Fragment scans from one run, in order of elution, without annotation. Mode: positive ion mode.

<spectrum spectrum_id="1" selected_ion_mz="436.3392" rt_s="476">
<moz>88.118 128.955 149.021 160.982 217.054 235.057 261.041 279.156 377.128 391.289 395.106 401.340 419.221 419.311 419.327 419.379 436.345</moz>
<ab>0.055 0.035 0.146 0.020 0.035 0.036 0.221 0.039 0.630 0.046 0.128 0.063 0.064 0.176 0.056 0.064 1.000</ab>
</spectrum>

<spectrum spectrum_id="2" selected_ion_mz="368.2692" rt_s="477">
<moz>88.112 89.116 90.120 149.022 199.963 323.309 368.265</moz>
<ab>1.000 0.462 0.047 0.038 0.104 0.116 0.819</ab>
</spectrum>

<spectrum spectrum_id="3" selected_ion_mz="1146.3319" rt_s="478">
<moz>221.083 223.062 266.997 281.050 295.102 297.081 341.017 355.069 371.100 415.036 429.088 445.119 503.106 519.138 577.125 651.144 741.195 889.233 1095.262 1111.292 1142.663 1146.326</moz>
<ab>0.016 0.009 0.019 0.056 0.009 0.012 0.057 0.191 0.206 0.011 0.179 0.161 0.073 0.037 0.020 0.012 0.010 0.012 0.020 0.221 0.009 1.000</ab>
</spectrum>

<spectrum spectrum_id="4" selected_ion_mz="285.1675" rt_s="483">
<moz>59.063 88.113 95.080 142.088 155.028 155.043 165.002 173.039 181.013 183.953 199.134 201.120 226.992 227.000 227.011 229.103 243.149 250.215 268.154 268.210 268.228 285.168</moz>
<ab>0.020 0.028 0.020 0.039 0.168 0.022 0.057 0.032 0.097 0.038 0.013 0.043 0.035 0.025 0.025 0.208 0.022 0.015 0.015 0.034 0.038 1.000</ab>
</spectrum>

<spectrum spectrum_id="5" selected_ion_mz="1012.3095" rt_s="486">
<moz>221.083 223.068 237.076 237.088 281.052 311.092 341.016 355.073 371.083 371.101 429.087 445.123 503.097 503.122 830.492 950.179 963.255 963.286 1012.312</moz>
<ab>0.011 0.008 0.016 0.011 0.050 0.005 0.068 0.126 0.010 0.071 0.087 0.098 0.031 0.035 0.009 0.014 0.061 0.039 1.000</ab>
</spectrum>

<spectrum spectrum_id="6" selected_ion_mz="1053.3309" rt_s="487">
<moz>59.065 88.110 413.281 429.077 908.414 968.430 991.371 993.428 1035.562 1049.994 1053.333</moz>
<ab>0.017 0.006 0.026 0.020 0.019 0.010 0.020 0.060 0.030 0.041 1.000</ab>
</spectrum>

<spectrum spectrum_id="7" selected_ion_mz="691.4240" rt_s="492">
<moz>301.140 413.265 691.417</moz>
<ab>0.299 1.000 0.372</ab>
</spectrum>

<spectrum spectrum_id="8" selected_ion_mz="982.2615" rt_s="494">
<moz>223.063 266.998 281.051 297.083 341.019 355.070 371.101 415.042 429.089 445.120 503.106 519.138 982.259</moz>
<ab>0.009 0.014 0.030 0.013 0.036 0.122 0.136 0.006 0.060 0.093 0.013 0.019 1.000</ab>
</spectrum>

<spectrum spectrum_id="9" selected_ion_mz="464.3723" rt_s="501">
<moz>74.098 88.112 167.036 223.068 326.980 343.025 391.279 431.082 447.109 464.373</moz>
<ab>0.611 0.025 0.022 0.026 0.045 0.035 0.026 0.020 0.042 1.000</ab>
</spectrum>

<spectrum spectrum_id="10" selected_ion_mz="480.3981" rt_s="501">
<moz>88.113 89.115 90.118 167.996 174.129 207.036 462.265 463.388 480.394</moz>
<ab>0.517 0.209 0.018 0.066 0.018 0.027 0.049 0.022 1.000</ab>
</spectrum>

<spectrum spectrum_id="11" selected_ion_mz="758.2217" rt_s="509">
<moz>147.065 207.032 221.084 266.999 281.050 295.101 326.965 341.018 355.071 415.038 429.087 503.108 741.194 755.798 758.223</moz>
<ab>0.014 0.011 0.029 0.008 0.144 0.008 0.011 0.058 0.044 0.045 0.079 0.116 0.006 0.006 1.000</ab>
</spectrum>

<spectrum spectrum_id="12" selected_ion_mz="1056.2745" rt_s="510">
<moz>223.063 266.998 281.051 297.082 341.018 355.071 371.101 429.089 445.120 503.107 519.140 1056.280</moz>
<ab>0.006 0.011 0.028 0.009 0.035 0.117 0.158 0.070 0.109 0.015 0.023 1.000</ab>
</spectrum>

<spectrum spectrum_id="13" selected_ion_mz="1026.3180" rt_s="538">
<moz>163.060 207.035 207.065 237.079 281.057 311.094 355.072 371.097 607.158 755.210 755.879 808.659 906.470 966.449 966.572 977.262 1026.322</moz>
<ab>0.006 0.006 0.012 0.180 0.007 0.017 0.012 0.006 0.016 0.016 0.005 0.006 0.006 0.025 0.017 0.108 1.000</ab>
</spectrum>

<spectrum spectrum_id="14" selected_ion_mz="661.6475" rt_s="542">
<moz>346.336 360.353 626.612 661.653</moz>
<ab>0.061 0.063 1.000 0.152</ab>
</spectrum>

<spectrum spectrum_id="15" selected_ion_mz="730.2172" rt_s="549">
<moz>133.087 207.030 223.061 266.999 281.048 297.082 341.020 355.070 371.099 372.094 429.085 445.116 445.139 665.406 670.460 695.470 713.468 730.222</moz>
<ab>0.048 0.195 0.296 0.187 0.516 0.270 0.154 0.727 0.884 0.040 0.324 0.330 0.143 0.269 0.121 0.055 0.084 1.000</ab>
</spectrum>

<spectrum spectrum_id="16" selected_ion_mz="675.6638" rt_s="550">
<moz>360.352 640.629 658.640 675.667</moz>
<ab>0.242 1.000 0.040 0.122</ab>
</spectrum>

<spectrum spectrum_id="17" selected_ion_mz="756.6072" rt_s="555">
<moz>337.243 355.254 397.296 696.590 756.608</moz>
<ab>0.135 0.009 0.015 0.288 1.000</ab>
</spectrum>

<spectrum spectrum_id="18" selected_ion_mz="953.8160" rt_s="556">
<moz>149.025 205.086 279.159 360.352 640.629 658.643 675.671 680.604 846.564 893.569 953.812</moz>
<ab>0.051 0.079 0.271 0.059 1.000 0.048 0.412 0.033 0.043 0.077 0.180</ab>
</spectrum>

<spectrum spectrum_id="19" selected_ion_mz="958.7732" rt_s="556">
<moz>301.141 680.619 958.771</moz>
<ab>0.248 1.000 0.474</ab>
</spectrum>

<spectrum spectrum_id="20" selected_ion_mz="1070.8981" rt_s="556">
<moz>413.265 680.618 1070.899</moz>
<ab>0.849 1.000 0.864</ab>
</spectrum>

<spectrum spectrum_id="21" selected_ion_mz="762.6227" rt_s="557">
<moz>184.073 680.622 702.605</moz>
<ab>0.133 1.000 0.080</ab>
</spectrum>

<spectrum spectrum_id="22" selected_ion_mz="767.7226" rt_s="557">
<moz>207.031 223.061 266.998 281.054 282.054 297.083 341.021 342.011 355.070 356.071 371.098 372.102 429.092 430.095 445.113 445.133 446.121 503.101 519.140 682.634 750.501 767.731</moz>
<ab>0.108 0.182 0.130 0.412 0.086 0.203 0.208 0.039 0.641 0.213 0.530 0.191 0.242 0.113 0.082 0.080 0.122 0.045 0.075 0.115 0.050 1.000</ab>
</spectrum>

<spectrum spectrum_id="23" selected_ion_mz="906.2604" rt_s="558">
<moz>147.064 207.032 221.084 266.998 281.052 295.103 341.017 355.069 400.982 415.037 429.089 489.055 503.107 577.132 651.147 889.235 906.262</moz>
<ab>0.005 0.008 0.030 0.006 0.035 0.011 0.049 0.115 0.005 0.011 0.172 0.006 0.016 0.006 0.006 0.011 1.000</ab>
</spectrum>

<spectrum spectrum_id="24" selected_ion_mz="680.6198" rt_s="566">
<moz>439.204 495.266 551.328 607.392 663.455 680.621</moz>
<ab>0.021 0.087 0.095 0.138 0.496 1.000</ab>
</spectrum>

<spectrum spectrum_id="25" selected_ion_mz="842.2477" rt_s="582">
<moz>207.031 223.062 266.997 281.052 282.050 297.086 341.018 342.017 355.068 356.068 357.069 371.103 372.101 373.099 429.088 430.087 445.126 446.117 447.116 503.106 738.444 842.246</moz>
<ab>0.080 0.131 0.133 0.298 0.071 0.112 0.174 0.073 0.594 0.201 0.113 0.505 0.169 0.125 0.229 0.131 0.191 0.071 0.065 0.052 0.055 1.000</ab>
</spectrum>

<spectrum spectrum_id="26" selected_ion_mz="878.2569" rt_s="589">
<moz>207.030 221.082 223.063 266.999 281.050 297.082 341.018 355.070 356.067 371.101 372.100 429.087 430.092 445.119 446.121 503.105 519.141 878.257</moz>
<ab>0.049 0.029 0.107 0.109 0.271 0.113 0.217 0.677 0.050 0.595 0.060 0.333 0.029 0.281 0.031 0.090 0.037 1.000</ab>
</spectrum>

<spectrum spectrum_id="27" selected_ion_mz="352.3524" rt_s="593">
<moz>74.098 352.357</moz>
<ab>0.729 1.000</ab>
</spectrum>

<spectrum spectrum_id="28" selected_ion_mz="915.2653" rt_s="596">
<moz>207.032 221.084 223.063 266.999 281.051 297.082 341.018 342.019 355.070 356.071 371.101 372.103 415.036 429.089 430.088 445.121 446.121 503.108 519.139 915.266</moz>
<ab>0.045 0.032 0.089 0.120 0.294 0.103 0.244 0.025 0.819 0.083 0.762 0.071 0.031 0.368 0.051 0.350 0.046 0.095 0.048 1.000</ab>
</spectrum>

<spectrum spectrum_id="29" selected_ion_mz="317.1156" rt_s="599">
<moz>69.073 89.114 98.977 128.953 197.052 256.883 256.905 256.962 257.004 257.166 257.238 257.254 257.269 257.966 258.260 259.184 275.940 282.253 299.162 300.306 317.117</moz>
<ab>0.007 0.007 0.032 0.033 0.031 0.013 0.009 0.204 0.011 0.006 0.006 0.013 0.016 0.006 0.016 0.006 0.010 0.034 0.017 0.007 1.000</ab>
</spectrum>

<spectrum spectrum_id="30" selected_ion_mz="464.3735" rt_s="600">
<moz>59.057 74.098 149.023 223.068 254.957 299.932 302.136 321.924 327.037 341.017 342.027 343.006 343.022 423.326 429.091 431.093 447.107 447.129 447.224 464.373</moz>
<ab>0.019 0.545 0.030 0.040 0.017 0.019 0.022 0.019 0.024 0.048 0.025 0.024 0.059 0.022 0.045 0.105 0.028 0.081 0.034 1.000</ab>
</spectrum>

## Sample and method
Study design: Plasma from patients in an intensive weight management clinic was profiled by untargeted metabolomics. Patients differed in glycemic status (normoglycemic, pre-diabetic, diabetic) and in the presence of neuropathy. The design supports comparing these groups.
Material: lipid standards
Run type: standard
Method: reversed-phase LC-MS QTOF positive mode
Dataset: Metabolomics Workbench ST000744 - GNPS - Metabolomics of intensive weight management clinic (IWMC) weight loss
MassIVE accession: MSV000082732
